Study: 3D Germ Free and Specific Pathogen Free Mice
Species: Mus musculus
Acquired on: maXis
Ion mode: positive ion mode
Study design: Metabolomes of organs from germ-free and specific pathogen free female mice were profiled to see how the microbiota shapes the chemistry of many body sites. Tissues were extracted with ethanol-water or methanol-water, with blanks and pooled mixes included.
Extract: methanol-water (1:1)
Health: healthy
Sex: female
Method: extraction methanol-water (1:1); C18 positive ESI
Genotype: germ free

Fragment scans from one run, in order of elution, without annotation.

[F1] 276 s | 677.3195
615.3939 <157>; 457.3705 <1000>; 439.3562 <266>; 381.3191 <155>; 248.0841 <210>; 247.0839 <361>; 229.0707 <153>; 187.0609 <615>; 127.0389 <190>; 109.0285 <301>

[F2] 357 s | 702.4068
587.3446 <139>; 475.2570 <136>; 474.2547 <129>; 446.2714 <116>; 334.1862 <234>; 333.1805 <1000>; 317.1425 <102>; 270.8610 <116>; 184.1157 <123>; 116.0739 <116>

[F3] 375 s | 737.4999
737.4983 <1000>; 438.2026 <216>; 437.1909 <483>; 373.7447 <109>; 322.2535 <128>; 319.3029 <161>; 318.2995 <169>; 294.1335 <121>; 182.7911 <109>; 164.9341 <109>

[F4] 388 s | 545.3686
545.3642 <1000>; 529.1581 <142>; 503.3120 <200>; 432.1732 <142>; 360.1361 <138>; 278.1428 <140>; 272.1450 <138>; 199.0842 <140>; 147.0798 <140>; 110.1167 <162>

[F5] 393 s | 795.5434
795.5392 <1000>; 793.4804 <135>; 516.2312 <153>; 473.1886 <122>; 455.1885 <108>; 441.3455 <101>; 417.2086 <123>; 381.2175 <103>; 184.0791 <104>; 165.0974 <117>

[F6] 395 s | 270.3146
270.3146 <1000>; 200.9986 <129>; 180.0412 <107>; 163.0833 <104>; 159.1990 <127>; 158.1918 <495>; 135.0879 <109>; 133.0555 <100>; 117.1164 <104>; 98.9881 <114>

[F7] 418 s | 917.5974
483.3604 <147>; 482.3580 <245>; 481.3113 <263>; 480.3069 <1000>; 462.2972 <197>; 439.3006 <164>; 438.2969 <741>; 340.2905 <114>; 339.2891 <399>; 284.2914 <120>

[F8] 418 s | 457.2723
433.2067 <71>; 418.2453 <70>; 417.2379 <1000>; 399.2271 <75>; 266.2812 <74>; 210.9605 <88>; 192.9566 <94>; 184.0780 <63>; 176.9927 <205>; 146.0000 <63>

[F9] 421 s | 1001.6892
1001.6949 <138>; 942.4960 <96>; 544.3355 <308>; 523.3558 <94>; 522.4485 <105>; 522.3560 <1000>; 518.3195 <118>; 481.3503 <244>; 480.3417 <223>; 184.0731 <239>

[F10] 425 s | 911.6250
911.6257 <1000>; 906.6733 <146>; 666.4324 <141>; 505.0573 <168>; 486.1222 <144>; 464.3093 <155>; 447.3044 <148>; 333.7884 <155>; 175.1343 <233>; 117.0907 <146>

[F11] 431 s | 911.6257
911.6244 <1000>; 908.5775 <202>; 603.1064 <199>; 398.2919 <205>; 358.9258 <186>; 337.2712 <225>; 325.2686 <195>; 266.0957 <215>; 226.9593 <186>; 221.1897 <205>

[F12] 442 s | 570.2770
484.2523 <270>; 483.2460 <763>; 465.2354 <1000>; 464.9698 <174>; 301.1471 <150>; 198.9704 <161>; 146.0740 <141>; 141.9401 <178>; 124.9368 <172>; 93.0673 <143>

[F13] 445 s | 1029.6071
1029.6182 <185>; 549.2967 <387>; 548.2941 <985>; 546.3528 <164>; 506.3113 <176>; 505.3062 <484>; 504.3054 <1000>; 482.3209 <176>; 382.4180 <151>; 341.3022 <172>

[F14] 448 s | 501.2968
462.2721 <334>; 461.2640 <1000>; 443.2548 <259>; 425.2086 <128>; 365.1854 <203>; 364.9803 <133>; 364.0542 <142>; 342.3018 <146>; 309.1151 <130>; 261.1444 <135>

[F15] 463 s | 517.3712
517.3717 <1000>; 472.2971 <119>; 461.2384 <121>; 449.0166 <117>; 447.2910 <234>; 313.1906 <123>; 263.1272 <115>; 237.1024 <125>; 175.1037 <121>; 117.0970 <127>

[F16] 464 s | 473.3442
473.3439 <1000>; 413.2352 <104>; 401.1217 <109>; 303.1299 <104>; 245.1152 <111>; 227.1990 <101>; 174.1005 <133>; 119.8449 <101>; 110.0728 <124>; 95.0877 <106>

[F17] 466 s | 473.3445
473.3441 <1000>; 448.3100 <101>; 363.8882 <110>; 358.1999 <122>; 195.0131 <98>; 157.1077 <124>; 136.0625 <125>; 93.0538 <124>; 86.0979 <127>; 67.9412 <131>

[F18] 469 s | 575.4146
575.4106 <1000>; 561.5390 <110>; 393.3333 <115>; 379.9426 <107>; 352.8926 <105>; 184.0735 <215>; 180.0870 <136>; 123.0499 <120>; 104.1093 <172>; 81.9961 <101>

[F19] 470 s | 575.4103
575.4139 <1000>; 573.3676 <116>; 439.1895 <114>; 297.3572 <114>; 297.2955 <134>; 297.2343 <149>; 203.1124 <134>; 194.1395 <120>; 184.0741 <283>; 177.1299 <118>

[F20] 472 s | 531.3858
531.3845 <1000>; 528.4084 <74>; 506.2864 <66>; 447.1613 <74>; 315.2302 <68>; 279.0618 <80>; 243.2918 <132>; 211.1367 <74>; 200.9678 <68>; 147.0051 <79>

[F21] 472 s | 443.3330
443.3352 <1000>; 401.1616 <122>; 353.2245 <117>; 312.8454 <138>; 254.2523 <141>; 212.7747 <120>; 194.1312 <119>; 181.1152 <115>; 123.0463 <120>; 111.0469 <120>

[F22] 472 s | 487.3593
487.3612 <1000>; 431.2025 <64>; 393.3486 <67>; 365.1593 <67>; 294.1846 <62>; 231.1412 <65>; 198.0757 <97>; 191.1405 <69>; 176.9909 <64>; 139.0723 <103>

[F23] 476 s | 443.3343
443.3345 <1000>; 434.2256 <75>; 329.2462 <72>; 279.1517 <81>; 226.1428 <71>; 208.9904 <71>; 207.1124 <76>; 182.1468 <75>; 147.0799 <83>; 142.9483 <80>

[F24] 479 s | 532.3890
532.3895 <1000>; 355.2108 <197>; 331.2362 <190>; 266.1313 <203>; 263.1272 <203>; 236.1606 <247>; 149.0267 <200>; 137.1054 <231>; 117.0915 <190>; 108.0839 <193>

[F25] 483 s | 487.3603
487.3611 <1000>; 449.7209 <119>; 340.2828 <108>; 337.2074 <113>; 275.8633 <133>; 159.0922 <128>; 124.1216 <119>; 121.1069 <121>; 110.1063 <108>; 90.0638 <128>

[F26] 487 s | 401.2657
399.3749 <245>; 399.3065 <1000>; 311.2864 <148>; 298.7884 <121>; 247.1370 <135>; 243.1059 <117>; 175.1434 <119>; 157.0977 <121>; 139.0724 <225>; 110.0729 <126>

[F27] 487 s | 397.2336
397.2376 <896>; 361.3236 <747>; 315.1581 <747>; 285.1095 <1000>; 186.2311 <816>; 159.1173 <747>; 151.1187 <747>; 119.0898 <782>; 105.0695 <816>; 47.9960 <828>

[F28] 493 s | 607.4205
432.4037 <127>; 432.2434 <86>; 431.3838 <161>; 357.2446 <84>; 292.2274 <83>; 199.0981 <83>; 166.0950 <177>; 165.0905 <1000>; 113.0247 <138>; 111.1134 <76>

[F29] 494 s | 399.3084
399.3089 <1000>; 380.3221 <79>; 341.2605 <87>; 271.9747 <91>; 197.0476 <111>; 122.0003 <75>; 119.9582 <80>; 118.9783 <92>; 109.1032 <96>; 80.0635 <83>

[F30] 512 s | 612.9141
612.9147 <1000>; 610.2553 <697>; 565.1716 <599>; 563.4905 <599>; 505.3274 <640>; 451.2188 <558>; 389.2471 <730>; 235.1570 <525>; 203.1337 <541>; 159.1424 <935>
